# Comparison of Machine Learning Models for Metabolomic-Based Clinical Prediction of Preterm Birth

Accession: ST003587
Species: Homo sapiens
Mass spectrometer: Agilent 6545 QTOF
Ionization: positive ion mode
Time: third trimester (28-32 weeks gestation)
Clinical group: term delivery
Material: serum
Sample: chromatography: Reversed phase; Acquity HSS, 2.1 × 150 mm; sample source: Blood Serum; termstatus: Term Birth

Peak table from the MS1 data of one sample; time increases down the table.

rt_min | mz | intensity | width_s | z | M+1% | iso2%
2.78 | 187.094 | 2.0e3 | 6 | 1 | 14 | -
2.79 | 186.073 | 1.2e3 | 6 | - | - | -
2.79 | 146.041 | 8.0e2 | 5 | - | - | -
2.79 | 139.006 | 7.8e2 | 5 | - | - | -
2.80 | 205.044 | 3.9e3 | 5 | 1 | 8 | -
2.80 | 319.098 | 1.1e3 | 5 | - | - | -
2.80 | 326.242 | 9.2e2 | 5 | - | - | -
2.80 | 249.126 | 9.1e2 | 5 | - | - | -
2.81 | 261.120 | 2.3e3 | 14 | - | - | -
2.81 | 120.531 | 1.2e3 | 5 | - | - | -
2.82 | 165.052 | 9.6e2 | 11 | - | - | -
2.82 | 90.008 | 7.3e2 | 18 | - | - | -
2.82 | 117.102 | 7.3e2 | 5 | - | - | -
2.82 | 193.094 | 8.1e2 | 7 | - | - | -
2.83 | 240.122 | 1.1e3 | 12 | - | - | -
2.83 | 142.976 | 8.4e2 | 47 | - | - | -
2.84 | 164.068 | 2.1e3 | 7 | - | - | -
2.84 | 185.041 | 1.6e3 | 7 | - | - | -
2.84 | 224.126 | 1.5e3 | 5 | - | - | -
2.85 | 132.003 | 3.7e3 | 145 | - | - | -
2.85 | 185.078 | 3.5e3 | 6 | - | - | -
2.85 | 334.172 | 2.5e3 | 6 | - | - | -
2.85 | 184.040 | 1.7e3 | 8 | - | - | -
2.85 | 307.161 | 1.4e3 | 6 | - | - | -
2.85 | 216.123 | 1.1e3 | 4 | - | - | -
2.85 | 169.083 | 8.0e2 | 10 | - | - | -
2.86 | 321.141 | 3.7e3 | 6 | - | - | -
2.86 | 233.099 | 1.5e3 | 23 | - | - | -
2.87 | 125.986 | 4.4e3 | 164 | - | - | -
2.87 | 320.157 | 4.0e3 | 5 | - | - | -
2.87 | 218.175 | 2.6e3 | 3 | 1 | 15 | -
2.87 | 299.159 | 1.6e3 | 5 | - | - | -
2.87 | 182.079 | 1.5e3 | 7 | - | - | -
2.87 | 240.083 | 1.2e3 | 7 | - | - | -
2.87 | 284.111 | 1.3e3 | 5 | - | - | -
2.87 | 221.089 | 8.3e2 | 22 | - | - | -
2.87 | 186.956 | 7.9e2 | 96 | - | - | -
2.89 | 207.087 | 3.5e3 | 5 | - | - | -
2.89 | 171.062 | 3.2e3 | 4 | - | - | -
2.89 | 130.064 | 1.6e3 | 9 | - | - | -
2.89 | 224.089 | 1.5e3 | 6 | - | - | -
2.89 | 152.107 | 1.1e3 | 3 | - | - | -
2.90 | 197.078 | 3.9e3 | 5 | - | - | -
2.90 | 215.088 | 3.7e3 | 5 | - | - | -
2.90 | 167.068 | 3.5e3 | 5 | - | - | -
2.90 | 156.102 | 8.4e2 | 5 | - | - | -
2.90 | 201.073 | 3.6e3 | 5 | 1 | 10 | -
2.91 | 228.084 | 1.2e3 | 4 | - | - | -
2.91 | 133.099 | 8.9e2 | 4 | - | - | -
2.91 | 200.071 | 4.0e3 | 4 | - | - | -
2.91 | 208.094 | 1.2e3 | 7 | - | - | -
2.92 | 289.124 | 1.4e3 | 5 | - | - | -
2.92 | 155.068 | 8.9e2 | 12 | - | - | -
2.92 | 311.123 | 8.8e2 | 5 | - | - | -
2.92 | 178.122 | 8.5e2 | 28 | - | - | -
2.93 | 302.146 | 1.8e3 | 6 | 1 | 19 | -
2.93 | 222.079 | 3.0e3 | 5 | - | - | -
2.93 | 255.083 | 2.1e3 | 9 | - | - | -
2.94 | 184.169 | 3.3e3 | 5 | 1 | 12 | -
2.95 | 259.074 | 2.2e3 | 5 | - | - | -
2.95 | 102.091 | 1.1e3 | 5 | - | - | -
2.96 | 164.068 | 2.6e3 | 6 | - | - | -
2.96 | 219.054 | 1.5e3 | 4 | - | - | -
2.97 | 233.076 | 1.4e3 | 4 | - | - | -
2.97 | 117.540 | 9.5e2 | 4 | - | - | -
2.97 | 212.148 | 1.1e3 | 5 | - | - | -
2.99 | 239.134 | 4.4e3 | 3 | - | - | -
2.99 | 181.047 | 1.9e3 | 7 | - | - | -
3.00 | 379.710 | 2.5e3 | 3 | 2 | 40 | -
3.00 | 116.070 | 1.9e3 | 7 | - | - | -
3.00 | 125.107 | 8.3e2 | 5 | - | - | -
3.00 | 138.052 | 2.4e3 | 6 | - | - | -
3.00 | 212.127 | 1.8e3 | 10 | - | - | -
3.01 | 242.099 | 3.2e3 | 5 | - | - | -
3.01 | 273.093 | 2.1e3 | 6 | - | - | -
3.01 | 228.120 | 3.3e3 | 4 | - | - | -
3.01 | 220.116 | 2.0e3 | 5 | - | - | -
3.02 | 180.063 | 2.2e3 | 15 | - | - | -
3.02 | 395.177 | 9.0e2 | 9 | - | - | -
3.02 | 231.083 | 3.7e3 | 5 | - | - | -
3.02 | 437.310 | 1.5e3 | 4 | 1 | 30 | -
3.02 | 101.007 | 8.6e2 | 4 | - | - | -
3.02 | 252.084 | 7.5e2 | 8 | - | - | -
3.03 | 223.057 | 1.6e3 | 7 | - | - | -
3.03 | 121.520 | 9.5e2 | 5 | - | - | -
3.03 | 223.106 | 7.6e2 | 4 | - | - | -
3.03 | 195.063 | 3.2e3 | 6 | - | - | -
3.03 | 249.064 | 8.4e2 | 5 | - | - | -
3.04 | 218.137 | 2.2e3 | 4 | - | - | -
3.05 | 84.960 | 2.6e3 | 175 | - | - | -
3.05 | 146.117 | 2.2e3 | 4 | - | - | -
3.05 | 289.124 | 1.7e3 | 5 | - | - | -
3.05 | 203.088 | 1.4e3 | 9 | - | - | -
3.05 | 147.030 | 1.3e3 | 79 | - | - | -
3.06 | 305.119 | 7.2e2 | 7 | - | - | -
3.06 | 239.138 | 5.2e3 | 5 | 1 | 13 | -
3.07 | 167.068 | 2.3e3 | 6 | - | - | -
3.08 | 171.099 | 2.6e3 | 6 | - | - | -
3.08 | 170.117 | 2.6e3 | 4 | 1 | 11 | -
3.08 | 238.106 | 1.8e3 | 5 | - | - | -
3.08 | 254.099 | 1.3e3 | 5 | - | - | -
3.08 | 192.062 | 8.7e2 | 8 | - | - | -
3.08 | 291.131 | 7.4e2 | 8 | - | - | -
3.09 | 200.045 | 1.0e3 | 3 | - | - | -
3.09 | 351.151 | 8.4e2 | 5 | - | - | -
3.09 | 257.098 | 4.7e3 | 5 | 1 | 11 | -
3.09 | 151.039 | 4.5e3 | 4 | 2 | 14 | -
3.09 | 185.078 | 3.9e3 | 4 | - | - | -
3.09 | 176.073 | 1.7e3 | 5 | - | - | -
3.09 | 225.036 | 1.7e3 | 3 | - | - | -
3.09 | 451.104 | 1.6e3 | 2 | - | - | -
3.09 | 288.030 | 1.2e3 | 3 | - | - | -
3.09 | 203.053 | 1.1e3 | 3 | - | - | -
3.09 | 320.164 | 1.1e3 | 13 | - | - | -
3.09 | 334.111 | 1.1e3 | 3 | - | - | -
3.09 | 138.512 | 1.0e3 | 4 | - | - | -
3.10 | 110.013 | 3.4e3 | 4 | - | - | -
3.10 | 279.130 | 2.5e3 | 4 | - | - | -
3.10 | 156.037 | 2.0e3 | 4 | - | - | -
3.10 | 337.172 | 1.9e3 | 4 | 1 | 21 | -
3.10 | 293.146 | 1.7e3 | 4 | 1 | 17 | -
3.10 | 123.091 | 1.5e3 | 30 | - | - | -
3.10 | 265.023 | 1.5e3 | 4 | - | - | -
3.10 | 339.027 | 1.4e3 | 3 | - | - | -
3.10 | 227.052 | 1.2e3 | 4 | - | - | -
3.10 | 90.976 | 1.1e3 | 4 | - | - | -
3.10 | 107.967 | 1.0e3 | 4 | - | - | -
3.10 | 303.139 | 9.9e2 | 5 | - | - | -
3.10 | 163.034 | 9.4e2 | 5 | - | - | -
3.10 | 159.026 | 9.0e2 | 3 | - | - | -
3.10 | 343.097 | 8.4e2 | 3 | - | - | -
3.10 | 261.012 | 8.1e2 | 3 | - | - | -
3.11 | 169.097 | 4.2e3 | 4 | - | - | -
3.11 | 144.101 | 1.7e3 | 5 | - | - | -
3.11 | 184.094 | 1.2e3 | 7 | - | - | -
3.11 | 142.086 | 9.7e2 | 6 | - | - | -
3.11 | 409.243 | 8.2e2 | 5 | - | - | -
3.11 | 506.245 | 8.2e2 | 6 | - | - | -
3.11 | 229.069 | 4.9e3 | 7 | - | - | -
3.11 | 201.073 | 4.4e3 | 6 | 1 | 9 | -
3.12 | 239.089 | 1.2e3 | 6 | - | - | -
3.12 | 235.104 | 8.4e2 | 5 | - | - | -
3.12 | 319.162 | 4.9e3 | 16 | - | - | -
3.12 | 261.120 | 4.1e3 | 13 | - | - | -
3.12 | 199.094 | 4.1e3 | 8 | - | - | -
3.12 | 208.133 | 3.1e3 | 4 | 1 | 13 | -
3.12 | 230.114 | 3.1e3 | 4 | - | - | -
3.12 | 387.198 | 9.0e2 | 7 | - | - | -
3.13 | 201.109 | 1.8e3 | 4 | - | - | -
3.14 | 172.133 | 2.4e3 | 4 | - | - | -
3.14 | 315.104 | 8.3e2 | 9 | - | - | -
3.15 | 251.055 | 2.1e3 | 3 | - | - | -
3.15 | 194.079 | 1.2e3 | 7 | - | - | -
3.15 | 200.127 | 7.6e2 | 4 | - | - | -
3.16 | 170.081 | 1.6e3 | 10 | - | - | -
3.16 | 319.135 | 1.2e3 | 6 | - | - | -
3.16 | 144.080 | 1.1e3 | 7 | - | - | -
3.16 | 213.122 | 8.4e2 | 5 | - | - | -
3.16 | 282.130 | 7.9e2 | 6 | - | - | -
3.16 | 107.541 | 1.2e3 | 5 | - | - | -
3.16 | 280.078 | 9.3e2 | 5 | - | - | -
3.17 | 224.089 | 3.6e3 | 8 | - | - | -
3.17 | 87.028 | 1.5e3 | 5 | - | - | -
3.17 | 212.093 | 1.1e3 | 7 | - | - | -
3.17 | 219.053 | 4.4e3 | 5 | 1 | 12 | -
3.17 | 133.051 | 8.1e2 | 6 | - | - | -
3.17 | 263.135 | 7.8e2 | 4 | - | - | -
3.18 | 204.159 | 9.7e2 | 4 | - | - | -
3.18 | 471.230 | 9.0e2 | 3 | - | - | -
3.18 | 173.080 | 2.0e3 | 7 | - | - | -
3.19 | 195.110 | 5.0e3 | 4 | - | - | -
3.19 | 227.138 | 3.6e3 | 4 | 1 | 16 | -
3.19 | 207.023 | 1.5e3 | 6 | - | - | -
3.20 | 168.099 | 2.1e3 | 4 | - | - | -
3.20 | 242.100 | 1.8e3 | 6 | - | - | -
3.20 | 258.206 | 1.5e3 | 4 | - | - | -
3.21 | 81.520 | 8.3e2 | 14 | - | - | -
3.21 | 126.091 | 7.8e2 | 4 | - | - | -
3.21 | 146.117 | 1.8e3 | 4 | - | - | -
3.22 | 185.128 | 4.0e3 | 3 | 1 | 11 | -
3.22 | 247.115 | 2.7e3 | 5 | - | - | -
3.22 | 126.055 | 2.6e3 | 4 | - | - | -
3.22 | 231.082 | 7.3e2 | 15 | - | - | -
3.22 | 108.044 | 1.6e3 | 4 | - | - | -
3.22 | 227.052 | 1.3e3 | 4 | - | - | -
3.22 | 100.112 | 8.5e2 | 5 | - | - | -
3.22 | 193.084 | 8.2e2 | 4 | - | - | -
3.22 | 183.099 | 7.9e2 | 5 | - | - | -
3.23 | 221.090 | 3.3e3 | 5 | - | - | -
3.23 | 208.094 | 3.0e3 | 10 | - | - | -
3.23 | 199.106 | 1.1e3 | 1 | - | - | -
3.23 | 181.047 | 1.0e3 | 5 | - | - | -
3.23 | 142.086 | 9.6e2 | 6 | - | - | -
3.23 | 111.043 | 8.5e2 | 4 | - | - | -
3.24 | 211.094 | 5.7e3 | 10 | - | - | -
3.24 | 303.104 | 1.2e3 | 11 | - | - | -
3.25 | 214.143 | 2.0e3 | 4 | - | - | -
3.25 | 334.172 | 1.0e3 | 5 | - | - | -
3.26 | 143.070 | 2.0e3 | 4 | - | - | -
3.26 | 165.052 | 1.2e3 | 4 | - | - | -
3.26 | 253.067 | 8.9e2 | 5 | - | - | -
3.27 | 165.112 | 4.5e3 | 3 | 1 | 8 | -
3.27 | 249.064 | 1.5e3 | 3 | - | - | -
3.27 | 140.143 | 1.4e3 | 3 | - | - | -
3.27 | 335.157 | 1.2e3 | 6 | 1 | 28 | -
3.27 | 180.063 | 9.2e2 | 6 | - | - | -
3.27 | 290.146 | 8.3e2 | 5 | - | - | -
3.28 | 201.073 | 5.3e3 | 6 | 1 | 6 | 8
3.28 | 276.143 | 3.8e3 | 4 | 1 | 14 | -
3.28 | 323.156 | 3.5e3 | 11 | 1 | 16 | -
3.28 | 175.034 | 3.1e3 | 5 | - | - | -
3.28 | 169.017 | 1.6e3 | 4 | - | - | -
3.28 | 102.033 | 1.3e3 | 4 | - | - | -
3.28 | 153.052 | 1.3e3 | 5 | - | - | -
3.28 | 255.083 | 1.1e3 | 11 | - | - | -
3.28 | 196.094 | 1.0e3 | 12 | - | - | -
3.28 | 105.525 | 8.5e2 | 4 | - | - | -
3.28 | 182.138 | 8.3e2 | 4 | - | - | -
3.28 | 472.681 | 7.6e2 | 4 | 2 | 41 | -
3.28 | 491.655 | 1.3e3 | 4 | 2 | 43 | -
3.28 | 131.036 | 7.8e2 | 4 | - | - | -
3.28 | 140.107 | 7.5e2 | 4 | - | - | -
3.29 | 244.128 | 2.0e3 | 4 | - | - | -
3.30 | 283.164 | 1.7e3 | 11 | - | - | -
3.30 | 164.068 | 1.4e3 | 7 | - | - | -
3.30 | 189.075 | 1.1e3 | 4 | - | - | -
3.30 | 250.104 | 1.8e3 | 5 | - | - | -
3.30 | 256.115 | 9.9e2 | 5 | - | - | -
3.30 | 300.215 | 7.4e2 | 4 | - | - | -
3.31 | 258.169 | 2.4e3 | 3 | 1 | 16 | -
3.31 | 273.130 | 1.9e3 | 7 | - | - | -
3.32 | 222.111 | 1.4e3 | 9 | - | - | -
3.32 | 191.092 | 3.5e3 | 3 | 1 | 17 | -
3.33 | 225.073 | 4.3e3 | 7 | - | - | -
3.33 | 582.297 | 1.9e3 | 5 | - | - | -
3.33 | 199.057 | 3.2e3 | 7 | - | - | -
3.33 | 197.128 | 1.1e3 | 4 | - | - | -
3.33 | 136.111 | 9.8e2 | 10 | - | - | -
3.34 | 146.117 | 8.0e2 | 3 | - | - | -
3.35 | 271.114 | 3.7e3 | 7 | - | - | -
3.35 | 220.058 | 1.1e3 | 3 | - | - | -
3.35 | 182.081 | 1.7e3 | 6 | - | - | -
3.36 | 269.119 | 2.3e3 | 12 | - | - | -
3.36 | 247.048 | 1.9e3 | 4 | - | - | -
3.36 | 254.138 | 1.2e3 | 10 | - | - | -
3.36 | 145.086 | 1.0e3 | 3 | - | - | -
3.36 | 109.064 | 7.5e2 | 3 | - | - | -
3.37 | 207.060 | 5.1e3 | 4 | 1 | 9 | -
3.37 | 127.074 | 3.8e3 | 4 | - | - | -
3.37 | 432.209 | 3.1e3 | 4 | 1 | 23 | -
3.37 | 133.076 | 2.4e3 | 4 | - | - | -
3.37 | 351.151 | 1.9e3 | 6 | 1 | 21 | -
3.37 | 267.131 | 1.3e3 | 4 | - | - | -
3.37 | 289.124 | 1.3e3 | 6 | - | - | -
3.37 | 167.996 | 8.3e2 | 3 | - | - | -
3.37 | 290.099 | 7.6e2 | 9 | - | - | -
3.37 | 277.116 | 1.5e3 | 7 | - | - | -
3.38 | 243.182 | 4.0e3 | 3 | 2 | 25 | -
3.38 | 334.172 | 2.1e3 | 3 | 1 | 19 | -
3.38 | 179.067 | 1.1e3 | 10 | - | - | -
3.38 | 241.068 | 3.6e3 | 5 | 1 | 15 | -
3.38 | 445.240 | 3.0e3 | 4 | - | - | -
3.38 | 163.034 | 2.7e3 | 4 | - | - | -
3.38 | 275.085 | 2.5e3 | 3 | - | - | -
3.38 | 367.182 | 2.4e3 | 4 | 1 | 18 | -
3.38 | 506.245 | 1.9e3 | 9 | 1 | 24 | -
3.38 | 395.177 | 1.5e3 | 5 | 1 | 24 | -
3.38 | 349.138 | 1.0e3 | 7 | - | - | -
3.38 | 485.356 | 1.0e3 | 4 | - | - | -
3.38 | 237.073 | 8.2e2 | 5 | - | - | -
3.39 | 184.096 | 3.1e3 | 4 | - | - | -
3.39 | 202.107 | 1.9e3 | 3 | - | - | -
3.39 | 425.188 | 1.7e3 | 2 | - | - | -
3.39 | 170.081 | 1.1e3 | 3 | - | - | -
3.39 | 437.310 | 8.8e2 | 3 | - | - | -
3.39 | 260.148 | 1.2e3 | 6 | - | - | -
3.39 | 316.162 | 1.0e3 | 6 | - | - | -
3.40 | 321.141 | 2.9e3 | 3 | 1 | 15 | -
3.40 | 178.084 | 2.1e3 | 14 | - | - | -
3.40 | 189.123 | 1.8e3 | 3 | - | - | -
3.40 | 120.080 | 2.0e3 | 4 | - | - | -
3.40 | 299.158 | 1.5e3 | 3 | - | - | -
3.41 | 293.146 | 5.8e3 | 6 | 1 | 12 | -
3.41 | 233.089 | 1.6e3 | 4 | - | - | -
3.41 | 298.096 | 1.2e3 | 3 | - | - | -
3.41 | 202.086 | 9.3e2 | 3 | - | - | -
3.41 | 358.182 | 8.1e2 | 3 | - | - | -
3.42 | 139.051 | 2.7e3 | 3 | - | - | -
3.42 | 323.100 | 1.4e3 | 3 | - | - | -
3.42 | 548.378 | 8.8e2 | 9 | 1 | 31 | -
3.42 | 201.109 | 3.2e3 | 5 | - | - | -
3.42 | 256.175 | 1.7e3 | 3 | - | - | -
3.43 | 223.143 | 1.2e3 | 4 | - | - | -
3.43 | 285.149 | 9.0e2 | 3 | - | - | -
3.43 | 219.054 | 3.4e3 | 3 | - | - | -
3.43 | 73.064 | 2.1e3 | 3 | - | - | -
3.43 | 87.028 | 1.7e3 | 3 | - | - | -
3.43 | 89.059 | 1.4e3 | 3 | - | - | -
3.43 | 145.017 | 1.1e3 | 3 | - | - | -
3.43 | 126.091 | 9.5e2 | 3 | - | - | -
3.43 | 107.541 | 8.3e2 | 3 | - | - | -
3.44 | 133.051 | 1.2e3 | 3 | - | - | -
3.44 | 569.290 | 2.2e3 | 4 | 1 | 24 | -
3.44 | 111.043 | 1.8e3 | 3 | - | - | -
3.44 | 144.101 | 1.6e3 | 3 | - | - | -
3.44 | 172.133 | 1.6e3 | 3 | - | - | -
3.44 | 173.018 | 1.4e3 | 4 | - | - | -
3.44 | 271.078 | 7.9e2 | 8 | - | - | -
3.45 | 181.072 | 3.8e3 | 3 | - | - | -
3.45 | 167.002 | 1.5e3 | 4 | - | - | -
3.45 | 241.154 | 1.2e3 | 4 | - | - | -
3.45 | 117.102 | 2.9e3 | 3 | - | - | -
3.45 | 295.157 | 1.4e3 | 4 | 2 | 34 | -
3.45 | 346.174 | 1.0e3 | 3 | - | - | -
3.45 | 247.115 | 1.0e3 | 11 | - | - | -
3.45 | 693.365 | 8.8e2 | 3 | 1 | 47 | -
3.45 | 531.277 | 8.7e2 | 6 | - | - | -
3.46 | 478.250 | 3.8e3 | 6 | 1 | 20 | -
3.46 | 221.169 | 9.6e2 | 4 | - | - | -
3.46 | 200.127 | 2.0e3 | 3 | - | - | -
3.46 | 91.054 | 1.8e3 | 4 | - | - | -
3.46 | 323.157 | 1.3e3 | 5 | - | - | -
3.46 | 243.149 | 1.0e3 | 5 | - | - | -
3.46 | 406.193 | 9.7e2 | 2 | - | - | -
3.46 | 447.132 | 8.0e2 | 3 | - | - | -
3.47 | 130.065 | 4.3e3 | 4 | - | - | -
3.47 | 115.054 | 2.1e3 | 3 | - | - | -
3.47 | 379.182 | 1.8e3 | 4 | 1 | 20 | -
3.47 | 228.083 | 1.7e3 | 4 | - | - | -
3.47 | 195.063 | 1.6e3 | 4 | - | - | -
3.47 | 589.306 | 8.1e2 | 2 | - | - | -
3.47 | 113.512 | 7.4e2 | 3 | - | - | -
3.48 | 390.198 | 5.8e3 | 5 | 1 | 17 | -
3.48 | 409.186 | 5.7e3 | 3 | 1 | 20 | -
3.48 | 275.109 | 5.1e3 | 3 | 1 | 13 | -
3.48 | 394.232 | 5.1e3 | 6 | 1 | 23 | -
3.48 | 143.072 | 4.5e3 | 4 | - | - | -
3.48 | 117.057 | 3.4e3 | 4 | - | - | -
3.48 | 249.061 | 3.1e3 | 5 | - | - | -
3.48 | 142.065 | 2.7e3 | 4 | - | - | -
3.48 | 160.075 | 2.3e3 | 3 | - | - | -
3.48 | 182.096 | 2.2e3 | 4 | - | - | -
3.48 | 289.048 | 1.4e3 | 4 | - | - | -
3.48 | 432.219 | 1.3e3 | 2 | - | - | -
3.48 | 122.025 | 1.0e3 | 4 | - | - | -
3.48 | 492.229 | 8.9e2 | 3 | - | - | -
3.48 | 302.146 | 2.4e3 | 3 | - | - | -
3.48 | 266.099 | 1.5e3 | 3 | - | - | -
3.48 | 635.323 | 9.0e2 | 4 | 1 | 35 | -
3.48 | 462.219 | 9.0e2 | 10 | - | - | -
3.48 | 420.209 | 8.6e2 | 6 | - | - | -
3.49 | 707.345 | 7.8e2 | 6 | 1 | 44 | -
3.49 | 515.282 | 2.4e3 | 3 | 1 | 34 | -
3.49 | 238.107 | 2.0e3 | 4 | 1 | 17 | -
3.49 | 270.097 | 1.3e3 | 6 | - | - | -
3.49 | 401.214 | 7.4e2 | 4 | - | - | -
3.50 | 305.152 | 3.5e3 | 3 | 1 | 13 | -
3.50 | 301.124 | 2.2e3 | 5 | - | - | -
3.50 | 346.179 | 1.7e3 | 4 | - | - | -
3.50 | 464.235 | 2.7e3 | 3 | 1 | 19 | -
3.50 | 200.090 | 2.2e3 | 5 | - | - | -
3.51 | 289.125 | 4.7e3 | 4 | 1 | 13 | -
3.51 | 208.103 | 9.8e2 | 3 | - | - | -
3.51 | 114.091 | 2.3e3 | 4 | - | - | -
3.51 | 498.267 | 8.6e2 | 7 | - | - | -
3.52 | 172.052 | 3.2e3 | 3 | 1 | 12 | 40
3.52 | 315.140 | 1.2e3 | 11 | - | - | -
3.52 | 299.112 | 1.0e3 | 4 | - | - | -
3.52 | 262.104 | 9.1e2 | 4 | - | - | -
3.53 | 240.122 | 2.4e3 | 5 | - | - | -
3.53 | 209.137 | 9.4e2 | 3 | - | - | -
3.53 | 197.128 | 2.1e3 | 6 | 1 | 16 | -
3.53 | 255.083 | 9.1e2 | 8 | - | - | -
3.53 | 255.132 | 7.7e2 | 5 | - | - | -
3.54 | 281.112 | 3.9e3 | 3 | 1 | 12 | -
3.54 | 237.159 | 1.6e3 | 3 | - | - | -
3.54 | 602.312 | 8.6e2 | 3 | 1 | 33 | -
3.54 | 168.064 | 8.3e2 | 5 | - | - | -
3.54 | 189.123 | 2.3e3 | 3 | - | - | -
3.54 | 259.114 | 1.5e3 | 12 | - | - | -
3.54 | 102.091 | 1.3e3 | 3 | - | - | -
3.54 | 173.107 | 1.1e3 | 4 | - | - | -
3.55 | 177.051 | 9.8e2 | 6 | - | - | -
3.55 | 258.108 | 9.3e2 | 5 | - | - | -
3.55 | 233.062 | 1.7e3 | 4 | - | - | -
3.55 | 199.156 | 1.2e3 | 3 | - | - | -
3.55 | 115.075 | 1.1e3 | 4 | - | - | -
3.56 | 506.245 | 5.8e3 | 8 | 1 | 21 | 5
3.56 | 410.226 | 2.3e3 | 6 | - | - | -
3.56 | 433.212 | 1.1e3 | 6 | - | - | -
3.56 | 224.591 | 8.5e2 | 6 | - | - | -
3.56 | 153.091 | 8.1e2 | 5 | - | - | -
3.56 | 388.183 | 7.9e2 | 5 | - | - | -
3.56 | 404.214 | 5.0e3 | 7 | 1 | 20 | -
3.56 | 337.172 | 2.0e3 | 5 | 1 | 22 | -
3.56 | 171.062 | 1.5e3 | 4 | - | - | -
3.56 | 575.303 | 7.6e2 | 6 | - | - | -
3.57 | 291.132 | 1.4e3 | 6 | - | - | -
3.57 | 556.308 | 1.0e3 | 3 | - | - | -
3.57 | 419.231 | 7.3e2 | 9 | - | - | -
